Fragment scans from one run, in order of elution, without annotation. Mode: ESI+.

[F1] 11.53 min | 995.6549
m/z	INTENSITY
133.086	17
283.265	91
284.268	16
311.297	100
312.301	22
525.286	5
908.106	6
993.177	5
993.679	9
995.650	100

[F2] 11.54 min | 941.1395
m/z	INTENSITY
133.086	15
177.113	8
283.265	100
284.268	22
311.296	100
312.299	24
937.092	9
937.592	13
938.099	8
939.101	5

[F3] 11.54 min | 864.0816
m/z	INTENSITY
133.089	6
177.114	5
283.265	71
284.268	15
311.296	81
312.302	21
331.178	4
864.075	100

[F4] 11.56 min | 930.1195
m/z	INTENSITY
133.087	14
177.113	5
283.265	74
284.269	16
285.270	4
311.296	84
312.299	17
930.115	100

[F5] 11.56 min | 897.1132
m/z	INTENSITY
133.087	9
177.115	5
283.265	100
284.267	19
311.297	93
312.297	19
481.268	5
893.066	5
893.568	14
894.067	8

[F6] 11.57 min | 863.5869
m/z	INTENSITY
89.059	4
133.086	10
177.115	4
283.265	100
284.267	16
311.296	100
312.300	27

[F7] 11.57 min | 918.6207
m/z	INTENSITY
133.087	11
177.111	6
283.266	91
284.267	19
311.297	100
312.299	20
914.575	14
915.075	17
915.581	19
916.081	10

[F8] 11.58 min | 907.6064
m/z	INTENSITY
89.060	8
133.087	13
177.115	6
283.265	88
284.267	17
311.297	92
312.300	21
313.302	4
907.599	100

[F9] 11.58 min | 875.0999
m/z	INTENSITY
133.090	6
283.265	86
284.268	21
285.271	4
311.296	100
312.299	22
437.239	5
871.555	11
872.050	5

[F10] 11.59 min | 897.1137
m/z	INTENSITY
89.060	5
133.087	13
177.112	5
283.265	93
284.267	18
311.296	100
312.300	21
893.062	7
893.569	12
894.067	7

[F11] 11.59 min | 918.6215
m/z	INTENSITY
133.088	12
283.265	90
284.267	21
311.297	100
312.299	26
313.303	5
914.580	12
915.077	21
915.586	13
916.084	11

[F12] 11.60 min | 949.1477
m/z	INTENSITY
89.060	6
133.086	12
177.114	6
283.265	80
284.267	21
311.296	100
312.300	18
525.287	5
569.317	5

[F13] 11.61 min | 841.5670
m/z	INTENSITY
89.059	3
133.086	7
177.113	5
283.264	62
284.269	15
311.296	58
312.301	14
313.302	3
841.559	100

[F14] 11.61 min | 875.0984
m/z	INTENSITY
133.086	9
283.265	100
284.268	14
311.296	93
312.300	21
481.266	4
871.555	9
872.062	8
872.559	9

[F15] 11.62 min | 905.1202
m/z	INTENSITY
89.061	6
133.086	10
177.113	8
283.265	100
284.267	17
311.296	95
312.298	19
525.292	5

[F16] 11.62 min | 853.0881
m/z	INTENSITY
95.087	4
133.088	10
177.110	5
283.264	100
284.266	25
311.295	99
312.299	26
849.551	11
850.029	6
850.543	7

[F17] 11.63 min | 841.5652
m/z	INTENSITY
89.061	4
133.086	6
177.112	6
283.265	75
284.268	10
311.296	71
312.299	18
841.560	100

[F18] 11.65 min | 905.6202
m/z	INTENSITY
89.060	5
133.086	15
177.114	6
283.265	94
284.269	24
311.296	100
312.297	16
569.318	5
905.619	5

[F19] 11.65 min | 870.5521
m/z	INTENSITY
85.102	6
89.059	5
133.088	13
177.112	5
239.239	5
283.265	100
284.268	23
311.297	82
312.301	25
870.548	67

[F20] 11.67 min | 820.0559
m/z	INTENSITY
95.085	3
133.085	6
283.265	49
284.269	8
311.297	59
312.300	10
419.232	3
437.240	3
820.049	100

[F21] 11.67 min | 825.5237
m/z	INTENSITY
177.114	5
239.244	7
251.047	7
283.265	71
284.268	17
311.295	88
312.302	20
339.097	6
822.055	6
825.527	100

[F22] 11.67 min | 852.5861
m/z	INTENSITY
133.085	6
283.265	97
284.269	21
311.297	100
312.297	20
848.532	10
849.041	24
849.539	22
850.045	14
850.541	7

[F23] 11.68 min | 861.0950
m/z	INTENSITY
133.086	8
177.114	6
283.264	100
284.270	18
311.296	98
312.301	21
481.266	5

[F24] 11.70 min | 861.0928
m/z	INTENSITY
89.060	7
133.087	13
177.114	8
283.266	93
284.269	17
311.296	100
312.299	22
393.212	5

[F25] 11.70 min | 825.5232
m/z	INTENSITY
85.104	5
177.109	6
251.046	8
283.265	76
284.271	12
295.069	11
311.297	80
312.300	15
339.093	6
825.525	100

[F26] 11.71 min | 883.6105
m/z	INTENSITY
133.084	11
177.114	7
283.265	100
284.270	19
287.151	5
311.297	98
312.300	21
525.291	8
797.527	8
798.534	5

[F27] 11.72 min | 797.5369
m/z	INTENSITY
123.118	3
133.088	2
283.263	34
284.271	11
285.271	2
309.272	2
311.245	2
311.296	41
312.299	8
797.532	100

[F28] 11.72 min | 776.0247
m/z	INTENSITY
283.265	48
284.270	7
311.294	36
312.301	11
776.022	100

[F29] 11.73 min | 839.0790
m/z	INTENSITY
133.083	11
177.112	8
283.265	100
284.268	24
311.296	98
312.300	28
313.309	6
481.259	5
753.510	5
754.019	4

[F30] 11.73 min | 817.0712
m/z	INTENSITY
85.105	5
123.118	5
133.087	14
177.111	7
239.241	6
283.265	82
284.271	17
311.297	100
312.299	9
437.235	6

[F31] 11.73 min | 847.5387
m/z	INTENSITY
283.265	72
284.268	12
311.297	100
312.300	25
339.102	10
819.553	10
843.565	11
844.069	10
844.521	9
847.536	85

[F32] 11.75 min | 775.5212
m/z	INTENSITY
283.265	23
284.270	10
311.295	30
312.299	5
775.520	100

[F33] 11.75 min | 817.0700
m/z	INTENSITY
133.086	14
239.240	6
283.265	100
284.269	28
311.294	94
312.296	20
331.180	7
455.332	6
814.566	6
815.035	6

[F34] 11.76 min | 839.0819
m/z	INTENSITY
133.087	9
283.264	67
284.267	20
291.232	5
311.295	100
312.301	10
754.009	7

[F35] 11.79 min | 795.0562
m/z	INTENSITY
89.054	10
177.117	12
283.265	100
284.267	17
311.294	91
312.302	23
793.508	19

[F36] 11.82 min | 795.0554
m/z	INTENSITY
283.264	66
311.297	100
312.300	25
313.306	16
481.261	15
770.977	12
793.511	31

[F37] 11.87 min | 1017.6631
m/z	INTENSITY
133.087	15
283.263	51
284.270	19
297.287	7
311.298	67
312.303	22
929.623	7
930.107	14
930.613	6
1017.662	100

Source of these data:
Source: Leptospira
MS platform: maXis
Medium: medium with vitamin B12
Strain: Paris
Method: C18 LC-MS/MS positive mode, maXis
Study: Leptospira-media-test
Tags: Leptospira media
Repository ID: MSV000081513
